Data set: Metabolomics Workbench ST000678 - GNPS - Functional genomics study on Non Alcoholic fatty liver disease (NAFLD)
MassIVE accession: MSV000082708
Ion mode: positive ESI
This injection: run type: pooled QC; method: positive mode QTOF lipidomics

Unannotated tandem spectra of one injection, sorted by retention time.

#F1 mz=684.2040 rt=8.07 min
684.2017 999
429.0887 413
341.0172 245
355.0688 174
221.0833 72
281.0498 53
207.0316 38
400.9828 33
266.9981 31
147.0638 20
295.1034 20
489.0508 13
475.0026 12
324.9868 10

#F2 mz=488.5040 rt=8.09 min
488.4994 999
428.3484 369
471.3214 291
471.4814 269
289.2770 182
107.0720 179
430.3837 128
89.0569 39

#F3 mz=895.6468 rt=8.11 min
895.6455 999
837.6933 379
617.5074 341
778.6075 182
837.6599 128
301.1368 42
654.6003 39
184.0801 33
778.5629 26
184.0702 25
617.5455 23
654.6256 16
262.0495 10
892.8309 9

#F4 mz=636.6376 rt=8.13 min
618.6219 999
601.5178 489
264.2685 264
601.5920 128
339.2882 110
252.2697 107
337.2687 96
282.2779 63
600.6103 55
339.2647 41
59.0637 40
619.5458 28
88.1131 21

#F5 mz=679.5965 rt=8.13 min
679.5938 999
59.0631 99
382.2943 56
663.4376 27
603.5972 26
383.3416 15
381.2995 15
380.2789 10
133.0822 6
381.3214 5

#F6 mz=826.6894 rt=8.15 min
815.6975 999
778.6108 262
184.0727 226
654.6274 73
654.6067 44
632.6307 25
816.7222 25

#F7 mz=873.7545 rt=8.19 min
815.6991 999
873.7482 271
184.0728 115

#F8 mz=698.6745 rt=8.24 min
698.6729 999
369.3467 181
88.1127 102
369.3619 86
663.5601 61
59.0620 59
425.3271 54
621.4232 46
663.5961 45
591.3837 45
649.6088 33
638.3138 33
295.2379 31
277.2084 26

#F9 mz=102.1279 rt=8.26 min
102.1292 999
60.0469 458
60.0837 220
58.0684 21
84.0815 20
61.0676 18
74.0967 16
57.0711 10

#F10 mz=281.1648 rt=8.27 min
151.0285 999
150.0261 737
149.0229 487
281.1669 301
207.0908 184
206.0866 79
122.0325 47
121.0269 42
123.0346 31
205.0853 28
65.0404 22
93.0341 22

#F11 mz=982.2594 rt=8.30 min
982.2593 999
371.1027 166
355.0688 140
445.1198 127
429.0887 72
341.0151 53
281.0511 41
519.1367 23
266.9981 19
503.1052 16
297.0816 14
223.0623 7

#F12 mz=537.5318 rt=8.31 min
537.5388 999
282.2741 352
519.4924 319
477.4383 244
505.4881 210
281.3005 141
59.0620 125
416.0372 114
282.2888 102
501.4503 63
123.1128 31

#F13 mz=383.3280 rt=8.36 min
383.3303 999
301.1393 413
301.2197 25
157.1047 22
323.2217 19
129.0717 16
104.9911 15
95.0835 10
88.1131 10

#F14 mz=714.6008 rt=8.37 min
369.3531 999
714.6034 971
656.6065 84
367.3369 46
295.2274 35
233.2285 29
193.1906 29
697.5901 27
679.5500 27
679.5842 27
399.3033 21
219.2158 20

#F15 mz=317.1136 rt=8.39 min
317.1138 999
258.2497 140
256.9568 126
257.2586 49
98.9740 41
282.2412 17

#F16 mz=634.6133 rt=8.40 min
616.5988 999
634.6121 515
262.2542 272
598.5959 58
617.4296 54
250.2547 44
280.2630 39
264.2642 36
586.5803 36
369.3593 26

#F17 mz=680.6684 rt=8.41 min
663.4532 999
607.3899 301
551.3290 225
495.2619 192
680.6620 140
439.2012 41
383.3181 30
463.3778 26
491.4056 25

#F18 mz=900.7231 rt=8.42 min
573.4895 999
629.4754 914
603.4564 694
605.4840 515
627.4618 450
865.7030 408
293.2129 341
883.6848 270
629.5051 183
575.5121 167
882.7263 131
883.7111 121
611.4929 115
631.4949 102

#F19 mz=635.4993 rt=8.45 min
617.6032 999
617.5756 501
618.4154 431
262.2529 393
605.6028 383
618.4996 258
264.2629 141
251.2601 137
250.2538 110
370.3573 100
59.0654 100
600.5147 85
547.4931 81
133.0869 80

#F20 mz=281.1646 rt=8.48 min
151.0275 999
150.0267 735
149.0233 563
281.1648 263
207.0910 181
206.0874 101
205.0903 51
123.0337 39
121.0297 32
122.0320 22

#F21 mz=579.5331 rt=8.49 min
301.1416 999
579.5326 759

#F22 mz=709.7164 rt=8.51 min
709.7187 999
88.1124 186
604.6000 142
608.3933 45
622.6151 35
707.4707 26
664.4542 23
707.4238 22
664.4816 18
59.0626 16
552.3376 15
692.6442 14
495.2587 12
341.2367 10

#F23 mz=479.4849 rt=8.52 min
88.1129 999
89.1168 244
443.4523 55
461.4835 36
391.2786 34
378.1241 27

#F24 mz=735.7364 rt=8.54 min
735.7347 999
88.1137 172
630.6201 129
648.6196 54
262.2618 23
575.4672 23
733.4088 10
718.7325 10
59.0616 10
369.3518 7

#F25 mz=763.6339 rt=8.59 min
763.6260 999
283.0470 41
284.0483 33
432.0967 32
508.0915 31
59.0632 30
730.6259 26
101.1089 23
281.0382 23
417.0379 21
703.5366 21
730.5871 20
730.5597 19
622.6044 17

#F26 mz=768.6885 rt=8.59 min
768.6803 999
282.2801 116
88.1121 103
627.5517 52
389.3159 49
389.2982 48
369.3558 22
751.5066 21
308.2965 20
686.6368 20
627.5112 14
579.5388 14
524.3528 13
184.0754 12

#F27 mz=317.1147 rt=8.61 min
317.1146 999
257.2479 119
281.1711 99
59.0613 85

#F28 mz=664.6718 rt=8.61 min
664.6635 999
608.3990 976
646.6387 777
496.2683 704
552.3340 488
495.2719 300
440.2098 174
629.5352 171
279.2840 160
369.3472 128
370.3523 108
439.2095 91
628.6313 79
551.3190 79

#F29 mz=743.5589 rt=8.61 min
743.5607 999
599.4443 164
577.4218 125
613.4429 78
537.3787 66
559.4116 42
591.4445 42
537.3991 37
725.5479 28
573.4236 27
658.6269 21
191.0644 19
559.4345 18
643.4833 17

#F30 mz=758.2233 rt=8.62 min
758.2227 999
281.0515 144
503.1071 114
429.0869 81
341.0180 62
415.0345 52
355.0712 41
221.0846 27
147.0647 15
326.9690 13
207.0309 12
267.0025 8
741.1995 8
295.1050 7

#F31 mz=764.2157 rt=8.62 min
764.2130 999
579.5334 915
385.2751 154
102.1277 107
282.2744 90
731.5939 50
434.0859 31
433.0875 31
407.2604 22
88.1102 19

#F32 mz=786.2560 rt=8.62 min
184.0734 999
786.2578 409
207.9942 369
769.5511 295
579.5285 154
448.3651 135
339.3019 78
282.2869 72
579.5428 51
448.3382 45

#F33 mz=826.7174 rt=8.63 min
808.6909 999
808.7217 667
646.6371 542
628.6473 449
766.6191 184
264.2635 178
664.6581 110
646.6733 108
808.7453 73
790.5081 72
598.4808 63
809.6286 49
252.2742 47
646.6046 43

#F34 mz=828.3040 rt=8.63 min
768.5570 999
811.6540 966
555.3810 899
810.6948 724
666.6719 438
768.5863 353
811.6218 242
184.0711 115

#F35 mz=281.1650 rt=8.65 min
151.0279 999
150.0259 832
149.0231 647
281.1667 310
207.0914 249
206.0869 62
122.0336 58
121.0287 26
205.0860 25
123.0338 21

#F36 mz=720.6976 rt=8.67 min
720.6964 999
369.3598 548
579.5366 441
335.2133 185
703.5715 156
703.4694 119
702.5806 99
685.6911 98
619.6246 84
685.7086 79
670.6071 78
661.5660 77
184.0656 76
441.2884 63

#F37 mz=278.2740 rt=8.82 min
149.0230 999
158.0118 835
98.9764 431
205.0847 241
218.0714 102
205.1014 66
261.2418 25

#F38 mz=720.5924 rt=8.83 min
369.3513 999
720.5977 686
703.5695 292
335.2211 126
579.5242 120
685.5921 111
425.3705 82
317.2124 68
579.5482 56
423.3421 46
161.1376 35
135.1134 32
243.2150 29
287.2696 21

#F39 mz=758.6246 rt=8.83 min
184.0737 999
599.5079 741
461.3645 372
281.0511 291
741.6014 256
463.3774 210
341.0156 146
673.6246 137
672.6310 107
503.1210 101
597.4939 101
465.3913 97
429.0851 94
281.0413 80

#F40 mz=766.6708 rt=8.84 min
766.6681 999
88.1121 144
581.5417 33
580.5463 23
706.5045 15
361.2850 14
308.2966 12
361.2620 12
369.3512 10
387.2872 10
308.2805 9
717.6575 9
310.3094 9
749.5117 8

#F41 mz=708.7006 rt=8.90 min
708.6946 999
411.3457 161
575.5014 131
435.3449 114
59.0624 89
409.3293 71
463.3737 56
491.4084 54
547.4712 45
603.5336 40
632.6320 33
519.4452 29
437.3615 22
263.2398 12

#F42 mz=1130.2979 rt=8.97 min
1130.2990 999
371.1009 149
355.0690 105
445.1199 98
429.0879 72
341.0175 36
281.0512 28
519.1402 24
503.1111 17
266.9995 13
297.0810 9
223.0623 6

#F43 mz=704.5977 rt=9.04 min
369.3539 999
669.5606 320
367.3242 75
243.2122 74
175.1424 47
686.6504 47
283.2077 45
335.2175 43
161.1310 41
301.2114 40
686.6901 39
669.6140 38
229.1924 34
184.0691 32

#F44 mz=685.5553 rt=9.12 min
468.4127 999
440.3807 686
412.3492 502
467.4085 488
496.4429 448
411.3442 353
439.3796 334
524.4759 306
369.3529 168
495.4387 151
317.2084 146
523.4717 65
552.5042 56
384.3169 48

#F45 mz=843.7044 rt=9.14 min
843.7046 999
587.4718 144
549.4899 95
561.4457 52
277.2138 35
615.4998 31
615.4736 24
589.4779 24
589.4981 23
184.0682 7
825.5763 7
702.6868 6
563.4918 6

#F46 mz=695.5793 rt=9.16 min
695.5731 999
580.5366 498
369.3510 295
327.2291 18
370.3631 17
309.2336 17
678.6650 15
147.1151 11
161.1313 11
660.6453 11

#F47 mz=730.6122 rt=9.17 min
369.3515 999
730.6161 389
695.5797 175
327.2296 40
367.3367 27
161.1315 25
287.2736 23

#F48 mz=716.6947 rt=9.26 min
716.6893 999
59.0621 148
699.6042 49
433.3330 17
460.3498 11
698.5685 7
639.6148 7

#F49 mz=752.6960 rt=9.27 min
88.1125 999
699.7049 171
685.6580 154
711.3906 126
361.2684 123
703.7025 109
717.6906 71
735.7545 64
717.6326 63
59.0628 59
74.0979 50
735.5267 48
735.6683 48
369.3610 45

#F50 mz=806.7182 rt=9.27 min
575.4988 999
702.6007 275
549.4843 157
577.5306 115
789.6569 106
495.4433 82
603.5354 78
547.4683 74
88.1137 57
771.7515 53
746.5601 42
343.2503 41
789.5195 37
521.4562 36

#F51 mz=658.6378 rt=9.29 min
640.6288 999
658.6462 223
360.3527 123

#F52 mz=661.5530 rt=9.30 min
369.3511 999
293.2109 266
643.6372 237
264.2705 176
629.6042 133
265.2702 84
643.6727 73
219.2121 70
301.1388 60
293.3056 54
292.2985 51
215.1825 49
175.1497 46
257.2236 37

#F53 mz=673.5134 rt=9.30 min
369.3498 999
370.3537 711
638.6024 671
371.3623 518
358.3475 250
367.3333 240
304.2483 239
655.6697 175
638.6429 148
673.5096 125
243.2065 114
285.2383 106
368.3398 103
655.6083 100

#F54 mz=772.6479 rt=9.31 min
772.6401 999
687.5692 375
549.4825 281
549.5063 123
501.3990 106
710.5533 69
671.6060 66
499.3930 47
499.3676 31
161.1299 25
754.5784 25
184.0738 18
707.4589 16
319.2335 15

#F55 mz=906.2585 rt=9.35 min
906.2609 999
429.0900 276
355.0710 189
341.0185 76
281.0520 66
221.0845 54
503.1078 29
889.2277 29
415.0369 21
295.1038 21
207.0322 17
266.9987 14
651.1467 11
400.9859 11

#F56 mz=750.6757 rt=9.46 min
750.6735 999
88.1132 166
549.4873 30
477.3961 19
453.3962 16
451.3753 14
575.5006 12
493.4239 10
479.4112 9
521.4503 6
491.4049 6
715.6567 6
733.6570 5
463.3739 5

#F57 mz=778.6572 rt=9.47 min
778.6676 999
743.6193 758
473.3347 205
725.6157 111
221.0475 110
761.6672 72
761.6319 63
237.0410 49
491.3586 45
731.6034 34
481.4115 31
461.2903 30
729.6953 26
477.3897 26

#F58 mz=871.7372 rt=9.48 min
871.7314 999
615.4937 209
589.4852 105
577.5186 97
277.2153 43
591.4933 6

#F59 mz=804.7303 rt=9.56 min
414.2694 999
413.2637 753
787.6614 420
371.1010 416
355.0705 377
523.5284 351
508.4548 348
577.5157 326
281.0550 240
445.1258 224
577.5417 219
506.4235 215
744.6058 202
509.4503 197

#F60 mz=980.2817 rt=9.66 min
980.2785 999
429.0887 152
503.1077 124
355.0701 94
281.0510 92
341.0172 51
221.0834 43
963.2460 32
415.0351 25
295.1016 19
207.0308 14
369.1210 11
147.0647 8
266.9990 7
